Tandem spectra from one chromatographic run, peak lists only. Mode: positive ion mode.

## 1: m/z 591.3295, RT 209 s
{"mzs": [105.0234, 129.1300, 146.1016, 152.8361, 201.0784, 211.1127, 239.0606, 255.1132, 301.1555, 309.0876, 319.0649, 343.1656, 344.1636, 356.9116, 396.1451, 429.8174, 432.3889, 461.1895, 467.2338, 468.1572, 468.2421, 498.9958, 507.5326, 567.0231, 581.6921, 588.2761, 589.2591, 589.3146], "intensities": [11, 11, 10, 15, 15, 9, 16, 13, 14, 14, 17, 100, 24, 10, 11, 13, 11, 12, 16, 18, 16, 15, 10, 13, 14, 16, 17, 46]}

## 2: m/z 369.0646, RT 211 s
{"mzs": [81.0688, 127.1128, 189.0172, 192.0110, 222.0189, 224.0340, 228.1657, 236.0633, 241.0421, 259.0537, 260.0755, 271.9893, 281.0462, 283.0455, 302.0808, 306.0956, 315.2000, 315.8850, 327.0511, 332.0605, 338.6538, 343.0974, 351.0440, 356.7592, 361.1014, 367.2048, 367.2538, 369.0667], "intensities": [11, 14, 14, 14, 17, 16, 18, 13, 40, 11, 12, 13, 12, 14, 28, 14, 12, 13, 30, 17, 12, 12, 18, 14, 29, 18, 14, 100]}

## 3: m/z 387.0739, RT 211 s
{"mzs": [135.1148, 145.0746, 149.0567, 162.9827, 171.1170, 206.0554, 208.9852, 218.9763, 219.0639, 258.9850, 262.1050, 291.8751, 292.0693, 293.0845, 294.0552, 301.0136, 325.0136, 325.1503, 326.0780, 326.1211, 328.1358, 347.1161, 364.7132, 365.1066, 367.2476, 385.0367, 385.1729, 387.0703], "intensities": [25, 47, 28, 32, 33, 25, 33, 26, 29, 25, 43, 31, 25, 34, 27, 25, 49, 26, 41, 43, 25, 30, 32, 25, 27, 65, 96, 100]}

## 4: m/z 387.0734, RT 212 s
{"mzs": [135.1089, 148.1018, 181.1348, 186.9888, 188.0745, 195.9378, 199.0717, 207.0822, 210.0641, 211.1343, 236.0694, 250.0619, 252.1204, 253.0792, 256.0574, 257.0724, 263.0718, 294.0121, 295.1005, 307.1035, 310.0256, 354.8190, 367.7135, 367.9890, 369.0745, 369.0990, 385.0386, 385.3004], "intensities": [53, 34, 34, 56, 49, 35, 54, 43, 60, 43, 38, 54, 34, 41, 34, 100, 35, 37, 47, 49, 34, 41, 37, 37, 54, 47, 37, 46]}

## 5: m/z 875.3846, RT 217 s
{"mzs": [211.0902, 266.1570, 267.0645, 289.0924, 289.1551, 321.1097, 326.9803, 331.8177, 350.1124, 404.0463, 443.1028, 453.2163, 464.4965, 478.5738, 597.2255, 611.2478, 619.0903, 629.9643, 669.3001, 705.1224, 712.3043, 713.2513, 748.1266, 789.3220, 805.8052, 854.2448, 871.4835, 875.3826], "intensities": [4, 4, 4, 4, 4, 4, 5, 4, 4, 4, 4, 4, 4, 4, 4, 4, 4, 4, 5, 4, 4, 4, 4, 6, 4, 4, 5, 100]}

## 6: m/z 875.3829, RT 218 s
{"mzs": [205.0421, 213.1600, 245.0159, 260.0703, 293.1508, 303.0975, 394.8883, 407.1374, 434.5190, 434.8536, 447.2704, 518.1013, 522.4853, 530.1745, 533.1923, 580.3579, 588.7772, 596.0665, 649.7103, 653.7200, 663.1713, 683.7521, 693.2473, 702.9565, 715.6448, 803.9771, 831.3395, 875.3821], "intensities": [7, 8, 6, 5, 7, 7, 6, 5, 7, 6, 15, 6, 7, 6, 6, 6, 6, 7, 5, 6, 9, 7, 6, 6, 6, 6, 6, 100]}

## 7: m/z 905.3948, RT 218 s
{"mzs": [231.0890, 244.0930, 299.1463, 326.1148, 390.1288, 475.1766, 489.2113, 490.2123, 531.1580, 542.5591, 589.0790, 593.2026, 597.2217, 598.2295, 599.2392, 611.2283, 624.2209, 682.2781, 711.3090, 732.1702, 767.2274, 768.3221, 782.3411, 797.5394, 847.3453, 871.3857, 903.3879, 905.3950], "intensities": [1, 3, 1, 1, 2, 1, 1, 1, 1, 1, 1, 1, 4, 2, 2, 2, 1, 1, 1, 1, 1, 1, 1, 2, 1, 1, 1, 100]}

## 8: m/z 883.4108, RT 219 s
{"mzs": [137.0638, 201.0563, 215.2254, 256.0587, 263.0657, 267.1706, 280.0692, 291.0651, 292.0628, 297.1121, 298.1102, 315.1314, 322.9904, 323.0919, 324.0927, 325.0949, 347.1469, 422.1637, 439.1792, 440.1856, 446.1771, 580.7479, 589.2504, 617.2496, 618.2562, 665.2297, 734.6759, 883.4136], "intensities": [12, 17, 5, 10, 15, 12, 7, 14, 5, 6, 6, 16, 6, 100, 32, 8, 9, 14, 26, 15, 5, 7, 16, 37, 12, 5, 5, 80]}

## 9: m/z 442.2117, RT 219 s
{"mzs": [89.1070, 124.0784, 137.0363, 137.0616, 166.0836, 179.0386, 201.0587, 250.1439, 253.9524, 255.1427, 267.1719, 268.1435, 268.1732, 278.1102, 301.0644, 323.0889, 324.0919, 329.6945, 343.1273, 377.1005, 382.0837, 384.1489, 422.1546, 436.1899, 439.1842, 439.8215, 440.1982, 440.2245], "intensities": [7, 8, 7, 21, 7, 8, 15, 25, 7, 11, 100, 10, 13, 7, 7, 29, 11, 9, 8, 7, 8, 7, 8, 9, 10, 8, 8, 7]}

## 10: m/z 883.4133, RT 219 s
{"mzs": [137.0611, 250.1400, 256.0622, 263.0699, 267.1694, 291.0644, 293.0564, 296.0988, 298.1135, 308.0627, 323.0368, 323.0926, 324.0984, 394.1713, 422.1653, 423.1828, 424.1561, 429.9975, 439.1830, 440.1890, 493.1895, 589.2573, 616.2397, 617.2519, 618.2557, 620.2665, 631.1036, 883.4163], "intensities": [8, 10, 12, 10, 10, 12, 6, 6, 8, 10, 7, 100, 13, 6, 20, 9, 6, 6, 17, 9, 9, 12, 9, 28, 15, 12, 6, 43]}

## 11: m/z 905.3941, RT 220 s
{"mzs": [158.0989, 230.0827, 231.1383, 234.1107, 266.0856, 298.1217, 325.1109, 326.1047, 333.0541, 396.2070, 406.1637, 418.0923, 496.1260, 588.1901, 597.2217, 635.5735, 684.3977, 702.1407, 751.3013, 768.3268, 772.6045, 835.9545, 859.3584, 866.9325, 885.4270, 903.2814, 903.3739, 905.3929], "intensities": [4, 3, 3, 3, 3, 3, 4, 3, 3, 4, 3, 3, 6, 3, 4, 3, 5, 3, 4, 3, 4, 4, 3, 4, 3, 3, 14, 100]}

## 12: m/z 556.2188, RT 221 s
{"mzs": [124.0751, 134.0910, 138.0900, 156.0126, 180.1015, 181.1047, 206.0789, 255.9930, 259.1020, 259.1300, 303.1197, 303.1721, 304.1706, 326.0816, 387.0838, 401.9397, 431.1316, 436.2397, 455.9981, 461.1006, 485.6558, 534.0484, 546.2476, 556.2269], "intensities": [8, 3, 5, 8, 100, 6, 4, 3, 6, 3, 7, 67, 10, 3, 4, 4, 4, 3, 4, 4, 3, 4, 3, 6]}

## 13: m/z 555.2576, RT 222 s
{"mzs": [132.0533, 136.0680, 147.0450, 180.1035, 181.1095, 215.0808, 226.0424, 236.1114, 264.1150, 291.1404, 303.1673, 304.1803, 328.9904, 347.0263, 355.0695, 359.1490, 382.1147, 385.1160, 404.0844, 412.6952, 420.2066, 443.0995, 450.0820, 450.1949, 462.0099, 498.6984, 510.1553, 553.3240], "intensities": [7, 7, 12, 100, 9, 7, 10, 8, 7, 9, 94, 8, 8, 8, 7, 8, 12, 8, 10, 7, 9, 9, 7, 7, 9, 8, 7, 11]}

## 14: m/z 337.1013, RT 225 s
{"mzs": [85.0300, 121.0652, 124.0684, 125.0727, 127.0367, 129.0565, 169.1248, 171.9430, 209.1557, 229.0214, 249.1563, 268.8918, 273.1081, 274.0377, 282.1550, 294.9839, 307.1237, 309.1253, 312.0705, 314.9957, 321.0843, 324.1424, 325.0485, 325.1597, 327.1554, 331.9330, 335.1482, 337.1037], "intensities": [3, 3, 5, 3, 3, 5, 3, 3, 4, 4, 3, 4, 3, 4, 3, 4, 3, 3, 3, 4, 3, 17, 3, 8, 3, 3, 3, 100]}

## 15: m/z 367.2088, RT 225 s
{"mzs": [99.0461, 107.0569, 129.0664, 144.0914, 145.0649, 152.0298, 176.9676, 178.0213, 183.0622, 195.1058, 209.1107, 219.1417, 224.1034, 229.0160, 253.2189, 258.0746, 261.1214, 283.1414, 287.1636, 287.2026, 321.8257, 327.1983, 334.1724, 351.2218, 360.0606, 365.1152, 365.1436, 367.2096], "intensities": [9, 9, 8, 7, 10, 8, 6, 6, 6, 6, 8, 6, 6, 7, 14, 7, 7, 11, 6, 11, 11, 8, 7, 9, 10, 8, 15, 100]}

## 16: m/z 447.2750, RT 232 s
{"mzs": [115.0798, 137.0630, 139.0786, 144.9808, 165.0880, 168.1025, 169.0860, 186.0188, 187.1117, 193.0284, 213.1708, 215.1533, 227.1074, 232.0661, 243.1204, 255.2189, 284.0444, 299.2334, 341.2398, 361.2868, 379.2994, 391.2211, 405.0157, 406.3586, 408.0540, 427.2904, 430.3440, 445.1720], "intensities": [57, 55, 59, 57, 82, 78, 75, 55, 55, 59, 65, 59, 57, 61, 63, 63, 59, 63, 67, 86, 57, 67, 61, 57, 57, 65, 57, 100]}

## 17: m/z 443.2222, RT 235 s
{"mzs": [132.0773, 143.0839, 145.0692, 160.1171, 163.0861, 173.1388, 175.1385, 178.1447, 182.0493, 213.0240, 217.0504, 259.9691, 265.0864, 267.1782, 270.0288, 270.1959, 282.0618, 301.6786, 306.1438, 311.9743, 313.0329, 353.6805, 354.2037, 383.1717, 400.1254, 411.9751, 424.5085, 441.2950], "intensities": [51, 65, 47, 69, 65, 82, 47, 80, 55, 51, 98, 49, 62, 64, 53, 49, 49, 49, 69, 53, 58, 53, 100, 69, 55, 49, 53, 85]}

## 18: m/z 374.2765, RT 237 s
{"mzs": [107.0845, 133.1011, 145.1012, 147.1183, 159.1180, 199.1481, 211.1447, 213.1621, 225.1650, 241.1952, 247.1700, 261.1853, 301.2168, 337.2538, 355.2625, 356.2640, 357.2675, 374.2779], "intensities": [4, 4, 4, 4, 7, 7, 3, 10, 3, 5, 4, 5, 3, 5, 100, 23, 5, 20]}

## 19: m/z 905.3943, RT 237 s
{"mzs": [231.0964, 289.1561, 290.1089, 318.1482, 332.0879, 390.1511, 407.2148, 429.2344, 442.8485, 443.1724, 453.5508, 460.6931, 465.1493, 522.0778, 597.2183, 598.0419, 603.7626, 613.2623, 626.2682, 639.2371, 686.3074, 700.8270, 753.3473, 763.2129, 861.3580, 882.5145, 897.7200, 905.3979], "intensities": [4, 4, 4, 4, 4, 4, 5, 11, 5, 5, 4, 5, 5, 7, 7, 5, 4, 12, 4, 7, 5, 7, 4, 4, 5, 7, 4, 100]}

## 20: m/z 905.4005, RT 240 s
{"mzs": [136.0627, 236.9724, 250.1240, 274.1209, 297.9902, 314.1557, 360.2142, 368.0629, 379.1121, 412.8391, 482.4289, 495.2051, 503.1352, 534.6422, 552.0228, 569.2188, 584.9955, 626.7094, 641.2687, 687.6908, 713.1873, 734.9252, 746.0577, 756.0863, 756.3353, 797.8206, 855.7490, 905.4002], "intensities": [6, 5, 7, 5, 6, 5, 7, 5, 6, 6, 7, 8, 6, 9, 8, 6, 6, 6, 7, 9, 6, 8, 8, 8, 7, 6, 7, 100]}

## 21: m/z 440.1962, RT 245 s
{"mzs": [111.0820, 141.0925, 143.0823, 145.0241, 151.0752, 157.0136, 163.9022, 177.0536, 201.0559, 214.0852, 253.1413, 265.0894, 265.1611, 282.1068, 283.1360, 290.2489, 293.0404, 299.2422, 308.0798, 314.1411, 322.1564, 323.2370, 325.1082, 336.0163, 378.8359, 396.7448, 420.3181, 432.2233], "intensities": [6, 7, 8, 15, 10, 6, 9, 100, 8, 6, 6, 9, 6, 7, 6, 7, 8, 7, 7, 6, 7, 6, 7, 6, 6, 8, 6, 8]}

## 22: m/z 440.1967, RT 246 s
{"mzs": [86.0931, 117.0346, 134.0601, 145.0273, 150.0619, 152.0464, 158.0380, 159.0075, 161.0616, 163.0878, 177.0554, 178.0595, 189.9239, 191.0246, 207.1151, 218.0793, 222.0706, 251.8718, 265.1649, 282.1438, 291.1266, 293.0869, 308.0743, 311.0774, 323.0978, 325.1042, 351.0835, 395.0266], "intensities": [11, 9, 8, 26, 9, 9, 8, 10, 10, 9, 100, 9, 8, 10, 10, 9, 8, 11, 10, 9, 12, 13, 11, 8, 10, 14, 13, 8]}

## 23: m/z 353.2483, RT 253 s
{"mzs": [81.0713, 84.0898, 85.0675, 133.1020, 143.0826, 145.1020, 147.1149, 159.1196, 181.1001, 183.0337, 197.1290, 203.0876, 207.1349, 208.0451, 209.1338, 214.1052, 235.1462, 245.1507, 249.1568, 253.1611, 257.1569, 271.1653, 287.0176, 299.1988, 324.1605, 335.2347, 336.2499, 351.2162], "intensities": [74, 48, 41, 89, 80, 89, 39, 81, 40, 39, 36, 38, 31, 35, 45, 32, 100, 62, 39, 45, 37, 48, 34, 39, 35, 37, 43, 41]}

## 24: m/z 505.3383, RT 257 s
{"mzs": [127.1137, 130.0665, 140.0679, 157.1231, 161.0979, 189.1124, 230.0842, 241.1578, 267.1259, 294.9951, 311.1533, 311.2343, 351.6634, 356.1191, 377.1595, 385.1856, 393.2364, 396.0656, 403.9089, 407.2465, 416.1559, 429.3456, 438.8447, 441.0169, 463.0024, 472.1391, 480.2052, 505.3354], "intensities": [4, 4, 3, 3, 3, 4, 3, 4, 3, 4, 3, 4, 4, 3, 3, 3, 3, 3, 3, 3, 3, 3, 3, 5, 4, 4, 3, 100]}

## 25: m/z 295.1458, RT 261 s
{"mzs": [107.0844, 123.0788, 125.0328, 126.0904, 130.0654, 143.0715, 144.1006, 156.0750, 171.0224, 177.0200, 183.1156, 209.1502, 213.0854, 221.1045, 231.0649, 236.1279, 242.9628, 247.0389, 261.2032, 263.1553, 268.1038, 273.0047, 274.0698, 277.1375, 277.1877, 287.1528, 291.1237, 295.1475], "intensities": [8, 11, 6, 10, 6, 8, 7, 7, 10, 7, 7, 7, 10, 7, 6, 7, 8, 7, 9, 7, 8, 9, 10, 6, 7, 7, 7, 100]}

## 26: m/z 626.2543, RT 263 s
{"mzs": [145.0272, 147.0427, 177.0545, 210.9211, 221.1465, 246.9202, 247.9414, 285.9513, 290.9384, 311.9508, 330.1723, 333.9457, 373.9716, 417.1459, 456.9832, 478.9883, 540.0084, 541.0060, 542.0043, 622.0270, 622.9266, 622.9722, 623.0325, 623.2754, 623.4261, 624.0328], "intensities": [5, 6, 10, 4, 3, 7, 5, 7, 6, 5, 3, 6, 3, 4, 3, 10, 4, 5, 4, 6, 4, 11, 100, 3, 4, 19]}

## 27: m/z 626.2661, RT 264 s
{"mzs": [102.0724, 147.0447, 180.1004, 187.0744, 227.9847, 245.9318, 246.9202, 247.9318, 269.1372, 285.9543, 291.1334, 292.9449, 311.9434, 333.9565, 373.9595, 413.9821, 422.1714, 478.9970, 503.6529, 540.0004, 541.0096, 542.0026, 559.0138, 606.3983, 607.3979, 622.0239, 623.0336, 624.0371], "intensities": [6, 7, 6, 5, 4, 4, 8, 4, 4, 4, 4, 4, 5, 4, 6, 4, 4, 4, 4, 5, 5, 4, 5, 4, 4, 16, 100, 28]}

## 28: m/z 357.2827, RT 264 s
{"mzs": [81.0691, 95.0842, 131.0560, 135.1166, 143.0790, 147.1184, 163.1107, 178.1675, 189.1480, 193.1277, 195.0196, 199.1509, 201.1455, 201.1646, 213.1687, 229.1966, 233.0677, 243.0760, 244.0340, 247.1531, 261.0880, 272.1688, 289.2189, 295.1057, 313.1082, 339.2325, 355.2647, 357.2794], "intensities": [5, 5, 6, 8, 6, 10, 5, 5, 6, 5, 7, 6, 6, 10, 5, 6, 6, 6, 7, 7, 6, 5, 6, 7, 6, 16, 14, 100]}

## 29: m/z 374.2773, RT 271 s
{"mzs": [119.0855, 133.1006, 145.1010, 147.1183, 159.1164, 161.1316, 171.1178, 183.1188, 185.1316, 199.1486, 213.1626, 225.1608, 239.1790, 245.1518, 247.1670, 254.2022, 261.1872, 273.1865, 337.2542, 355.2632, 356.2667, 357.2717, 374.2777], "intensities": [4, 3, 4, 6, 4, 3, 3, 4, 5, 6, 4, 3, 8, 5, 5, 4, 4, 4, 5, 100, 24, 4, 17]}

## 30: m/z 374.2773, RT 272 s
{"mzs": [145.1009, 159.1167, 185.1326, 199.1485, 213.1643, 227.1792, 239.1799, 245.1540, 254.2032, 273.1838, 337.2517, 355.2634, 356.2665, 357.2708, 374.2777], "intensities": [5, 5, 4, 5, 6, 4, 9, 7, 7, 3, 6, 100, 31, 4, 9]}

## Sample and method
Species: Homo sapiens
Instrument: impact
Clinical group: healthy
Material: feces
Method: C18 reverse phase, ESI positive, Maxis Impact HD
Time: day 24
Extract: ethanol-water (9:1)
Title: Malawi Legume Study
Keywords: Stool, metabolomics
MassIVE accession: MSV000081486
